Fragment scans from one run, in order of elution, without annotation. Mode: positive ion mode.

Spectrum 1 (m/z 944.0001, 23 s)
943.990   100
941.404   24
254.063   22
839.688   20
269.115   20
122.077   19
712.906   19
719.569   19
132.099   17
261.150   17
297.088   16
307.984   16
913.731   14
939.054   14
679.135   12
555.152   12
581.917   12
587.976   12
634.009   12
657.779   11
492.253   11
669.899   11
534.713   10
679.483   10
729.005   10
339.975   9
908.955   8
678.891   8
311.131   7
687.046   7
679.301   6
718.038   6
129.849   2
267.107   2
354.267   2

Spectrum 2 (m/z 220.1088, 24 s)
176.116   100
205.079   58
110.973   49
192.980   48
173.012   47
220.106   47
130.045   46
175.084   46
112.040   45
112.989   42
173.126   41
131.049   40
141.056   38
181.919   37
149.007   35
201.012   35
130.062   26
132.078   23
143.070   16
158.845   13
131.081   11

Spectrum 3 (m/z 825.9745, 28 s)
825.967   100
337.919   53
774.865   51
416.170   48
436.936   43
238.961   40
696.089   40
357.902   39
581.939   38
466.144   37
614.273   36
629.982   35
735.888   35
469.954   33
560.892   33
583.934   33
410.675   32
667.799   31
675.975   31
263.897   29
490.898   27
625.928   27
361.143   26
449.910   26
558.030   26
628.704   26
713.092   25
246.870   24
352.038   24
603.093   24
693.955   21
662.856   18
626.441   16
645.126   14
418.874   10

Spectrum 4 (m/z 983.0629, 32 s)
921.997   100
923.003   51
770.815   40
789.992   37
665.800   35
677.948   35
677.984   35
858.172   34
211.058   31
577.222   31
666.001   31
104.066   29
526.485   28
810.853   28
586.149   27
545.940   26
518.180   25
525.358   24
460.076   23
513.426   23
792.160   23
505.172   19
923.078   19
235.058   18
945.009   15
929.438   14
428.929   13
944.012   10
744.491   6
717.829   5
949.578   5
93.127   4

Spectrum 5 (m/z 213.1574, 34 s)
170.970   100
195.114   64
133.933   58
149.024   55
109.097   54
155.083   53
211.095   47
139.045   43
140.974   40
165.054   38
211.066   36
124.899   23
188.987   13
203.977   5

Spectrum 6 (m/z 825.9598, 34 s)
825.970   100
448.775   44
581.922   36
175.930   35
724.933   35
209.096   33
545.647   33
531.933   31
644.273   31
824.259   31
258.046   30
678.767   27
783.553   26
716.423   26
606.093   24
598.757   23
724.804   23
761.814   22
325.966   22
653.839   22
415.261   21
548.850   20
522.070   18
488.925   16
404.829   13
646.578   12
820.681   9
375.394   4

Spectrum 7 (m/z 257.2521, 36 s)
181.154   100
243.129   100
216.019   96
193.016   88
143.108   87
203.131   85
187.171   81
239.142   81
240.128   81
211.116   75
119.016   71
139.108   71
195.036   71
242.149   71
163.985   69
237.226   69
223.140   58
219.207   54
201.190   50
153.102   23

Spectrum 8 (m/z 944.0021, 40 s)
944.000   100
826.735   33
501.939   28
592.032   28
413.916   28
750.841   24
646.963   23
829.902   23
848.059   23
577.844   22
843.643   21
479.132   20
689.813   20
300.821   19
777.026   19
891.842   18
175.034   16
655.041   16
649.187   9
192.024   4
742.337   4
900.790   4

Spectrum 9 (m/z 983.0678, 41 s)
922.023   100
790.000   48
923.003   47
125.008   45
690.467   42
565.946   39
980.014   39
585.749   37
731.269   36
657.978   35
922.239   35
249.057   34
341.941   33
433.926   32
810.621   32
629.643   31
888.285   30
764.860   28
834.190   28
840.853   28
887.194   26
438.852   25
669.570   23
321.919   20
474.933   20
893.036   19
883.440   17
591.761   5

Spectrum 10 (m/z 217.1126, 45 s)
183.126   100
126.040   93
201.913   84
215.020   84
198.072   83
193.002   66
158.973   62
173.122   62
203.100   62
215.081   60
128.982   59

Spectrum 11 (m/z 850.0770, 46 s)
808.023   100
808.998   66
614.727   64
361.991   58
297.002   56
389.128   52
533.849   51
504.926   50
847.172   50
622.433   49
279.114   46
240.091   42
268.123   42
289.732   42
655.988   39
701.001   39
576.887   38
543.942   36
370.127   33
618.636   33
793.455   31
807.983   29
620.642   28
775.159   28
626.680   24
332.113   20
182.828   7
680.853   7
224.879   6

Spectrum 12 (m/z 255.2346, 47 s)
253.120   100
220.207   89
237.218   79
95.085   64
184.924   56
124.992   51
222.944   51
212.019   49
106.959   48
152.040   44
239.142   42
195.098   41
164.901   36
217.176   36
236.105   35
252.207   33
124.119   31
219.210   28
237.011   27
166.970   24
122.956   21
168.800   5

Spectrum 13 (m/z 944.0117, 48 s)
526.924   100
368.918   96
596.587   91
657.365   89
470.964   80
770.439   78
304.144   71
789.988   71
605.128   64
644.919   64
792.737   64
933.410   64
243.054   62
689.933   53
370.793   42
152.148   36
566.889   33
596.874   31
901.106   29
687.666   27
742.857   27
476.011   11
653.989   11

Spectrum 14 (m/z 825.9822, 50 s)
778.481   100
254.926   86
566.254   84
787.027   77
731.032   66
690.111   64
769.076   64
620.875   62
423.952   61
725.978   61
736.536   61
616.687   59
821.987   59
514.897   57
548.980   57
313.252   50
822.306   50
658.452   48
659.275   48
697.439   48
823.265   48
624.296   46
822.026   45
369.109   41
384.982   39
767.019   36
824.025   32
731.140   21

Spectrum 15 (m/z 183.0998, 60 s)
183.098   100
141.957   32
181.072   20
167.109   13
152.077   12
181.168   10
136.076   9
114.955   9
139.076   9
139.141   9
181.115   8
110.955   8
142.977   8
167.067   6
159.968   6
151.033   5
154.979   3
170.049   2
142.155   2

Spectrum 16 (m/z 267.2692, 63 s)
188.070   100
263.707   55
112.989   49
144.086   49
176.937   46
211.107   46
214.078   46
219.018   46
265.070   45
193.054   44
98.936   43
161.050   42
207.136   42
230.138   41
144.990   38
151.969   38
251.232   38
94.866   37
209.062   36
205.099   33
225.145   33
128.988   30
197.121   30
210.079   24
265.244   22

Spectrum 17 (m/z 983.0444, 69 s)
922.012   100
873.255   25
806.638   23
836.462   22
714.374   20
745.290   20
923.914   19
871.609   18
520.998   17
710.793   17
739.916   17
378.064   16
604.160   16
865.885   16
815.876   15
890.048   14
922.994   14
945.010   14
955.949   14
311.047   13
943.989   13
926.989   13
699.843   12
664.851   11
794.021   11
623.899   10
863.117   10
923.049   9
981.117   9
928.638   8
81.093   6
809.002   6
847.039   6
924.091   6
363.442   3
423.055   3

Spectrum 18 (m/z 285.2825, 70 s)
285.280   100
252.176   47
97.992   38
149.131   34
225.115   34
283.273   34
111.077   33
171.110   30
177.165   28
137.093   28
247.246   27
257.235   26
265.176   26
181.056   25
195.117   24
269.170   24
150.974   24
283.168   22
239.161   20
241.237   20
283.108   19
228.156   18
268.267   18
88.997   13

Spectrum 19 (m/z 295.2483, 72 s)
293.240   100
260.029   18
206.026   16
142.937   15
162.097   14
205.047   14
253.156   14
267.159   14
111.024   14
142.127   14
181.077   14
259.106   14
191.036   13
238.140   13
250.110   12
247.198   12
257.248   12
160.134   11
277.109   11
229.044   8

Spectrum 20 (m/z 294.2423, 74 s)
160.132   100
237.125   58
142.122   42
102.092   37
248.135   32
161.135   29
205.030   28
183.091   28
145.931   27
162.845   27
182.078   25
144.072   25
108.923   23
207.041   23
169.152   23
241.070   23
253.001   19
233.024   18
178.035   3
268.860   3

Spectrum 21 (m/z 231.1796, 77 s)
229.120   100
118.085   41
189.954   38
195.062   36
213.063   34
138.094   31
171.094   31
185.162   31
212.117   31
177.064   28
117.961   27
183.137   27
229.068   27
146.935   23
183.116   23
211.113   23
229.149   21
183.231   13
97.100   5
136.067   5
135.997   4
167.209   4

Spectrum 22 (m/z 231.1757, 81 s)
229.209   100
229.113   80
118.089   53
137.128   47
202.072   47
191.980   45
184.946   44
100.963   42
211.058   41
130.012   40
183.112   40
118.947   39
147.931   38
116.924   37
224.071   36
215.020   33
190.964   32
229.017   31
212.053   30
167.214   28
212.010   28
229.053   25
185.003   12
184.105   10
195.882   9
210.991   5

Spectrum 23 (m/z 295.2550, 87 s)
160.131   100
293.243   68
257.246   26
171.188   19
235.040   18
169.121   18
135.045   17
108.896   17
143.952   17
93.068   16
182.903   15
205.096   15
161.129   15
287.140   14
293.201   13
177.087   12
133.059   12
189.014   11
235.986   11
238.119   5

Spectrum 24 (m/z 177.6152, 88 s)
131.875   100
158.038   86
116.969   76
158.010   68
107.949   55
158.116   55
159.076   55
141.092   52
106.994   49
158.081   44
159.136   29
141.951   18

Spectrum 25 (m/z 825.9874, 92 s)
373.246   100
338.985   68
732.179   68
302.020   67
751.850   63
822.030   63
321.173   60
549.867   60
408.042   58
611.234   56
321.027   46
673.608   44
804.875   40
628.106   39
553.508   37
321.722   33
321.104   32
518.833   32
321.148   28
321.894   25
448.805   25
320.809   14
120.980   11
711.271   11

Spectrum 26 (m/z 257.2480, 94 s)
151.097   100
224.134   100
248.169   100
97.061   96
204.077   96
125.099   90
153.129   90
219.216   90
201.187   88
195.156   86
126.897   78
103.074   75
130.940   75
230.250   71
240.144   71
241.156   69
215.154   67
177.160   65
219.018   65
223.051   57
213.921   55
239.155   49
189.192   10

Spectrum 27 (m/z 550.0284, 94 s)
526.996   100
320.927   40
547.029   40
319.926   39
189.052   38
433.284   38
224.993   38
505.883   33
229.918   27
230.764   26
548.160   23
490.921   21
501.114   18
266.919   15
476.061   14
380.424   12

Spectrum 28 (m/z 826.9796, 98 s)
791.691   100
479.049   82
698.991   68
558.924   66
572.932   66
765.186   66
770.833   64
823.026   64
826.975   64
737.374   63
585.774   61
624.804   59
823.569   59
669.915   57
518.915   55
679.151   55
769.982   54
561.147   52
786.849   48
700.312   45
771.485   45
525.135   41
815.962   36
183.092   23
494.070   11
492.112   9
726.596   9

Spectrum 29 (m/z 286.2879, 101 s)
177.128   100
224.128   100
199.062   91
271.159   91
268.195   89
226.120   85
255.149   83
269.039   81
240.017   72
123.130   21
200.900   21
156.825   11

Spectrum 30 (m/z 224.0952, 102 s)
198.871   100
180.978   93
172.056   87
97.967   83
141.961   80
118.104   78
199.804   78
207.033   76
205.030   65
209.197   65
209.119   61
204.976   48
207.101   48
191.179   41
224.092   30
99.110   26

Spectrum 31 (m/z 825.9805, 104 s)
354.016   100
466.424   87
470.088   63
706.746   60
785.437   60
225.050   58
516.936   58
316.893   56
765.190   56
693.954   55
386.205   53
763.826   53
739.039   50
775.879   50
586.559   45
767.058   39
589.058   35
645.764   32
518.851   31
659.750   29
583.070   19
618.992   19
818.305   10
516.868   8

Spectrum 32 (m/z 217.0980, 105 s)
217.102   100
215.116   37
177.984   34
183.140   32
205.044   32
198.153   27
128.986   26
123.080   25
144.079   23
169.992   22
197.073   22
78.020   20
86.862   20
183.099   20
201.896   20
215.198   19
145.086   19
177.006   19
156.081   16
165.963   12
174.992   12

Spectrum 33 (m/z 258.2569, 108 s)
195.206   100
103.072   71
239.081   71
239.152   69
196.973   66
149.131   60
215.917   55

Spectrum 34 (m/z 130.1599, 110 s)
130.159   100
114.955   21

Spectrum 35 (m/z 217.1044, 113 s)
144.078   100
118.061   77
165.085   73
164.967   69
183.106   69
215.122   68
100.074   62
215.084   58
128.982   54
145.081   52
111.997   41

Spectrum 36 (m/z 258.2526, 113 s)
188.066   100
242.183   85
87.994   79
154.994   79
215.928   79
147.073   72
194.068   72
239.145   72
209.114   66
256.266   64
198.122   61
205.076   61
215.034   59
128.986   57
137.004   51
246.032   43
130.048   34

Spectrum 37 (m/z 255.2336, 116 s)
137.074   100
223.054   93
95.085   87
208.095   87
193.068   80
107.045   78
178.130   75
221.040   73
241.097   73
122.130   72
182.079   65
236.999   62
181.158   60
139.108   55
111.077   53
201.860   48
227.997   47
240.125   45
217.014   43

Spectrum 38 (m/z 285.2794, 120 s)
283.149   100
222.113   35
223.093   35
285.279   34
227.093   28
247.267   24
269.108   24
140.105   24
173.026   24
267.134   24
125.093   22
161.055   22
243.230   22
225.106   22
267.186   21
143.013   21
265.062   20
265.150   19
271.123   19
276.279   18
247.887   13
171.120   11
230.027   11
143.120   3
251.977   3

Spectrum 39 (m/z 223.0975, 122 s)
141.961   100
158.893   53
144.105   47
207.136   46
183.808   45
198.061   37
128.059   30
156.994   23
182.892   5

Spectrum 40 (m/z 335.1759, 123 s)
118.061   100
290.037   54
208.102   50
292.087   50
167.065   49
230.960   46
269.990   46
274.103   45
319.271   35
316.125   32
333.206   32
259.166   31
166.181   30
131.058   28
255.095   27
307.069   21
247.017   19
290.067   19
317.283   19
331.834   15
230.909   11
304.689   10
331.175   10

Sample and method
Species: Homo sapiens
MS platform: maXis
Method: electrospray ionization (positive), C18 reverse phase, maXis Impact
Clinical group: healthy
Material: skin swab
Extract: ethanol-water (1:1)
Study: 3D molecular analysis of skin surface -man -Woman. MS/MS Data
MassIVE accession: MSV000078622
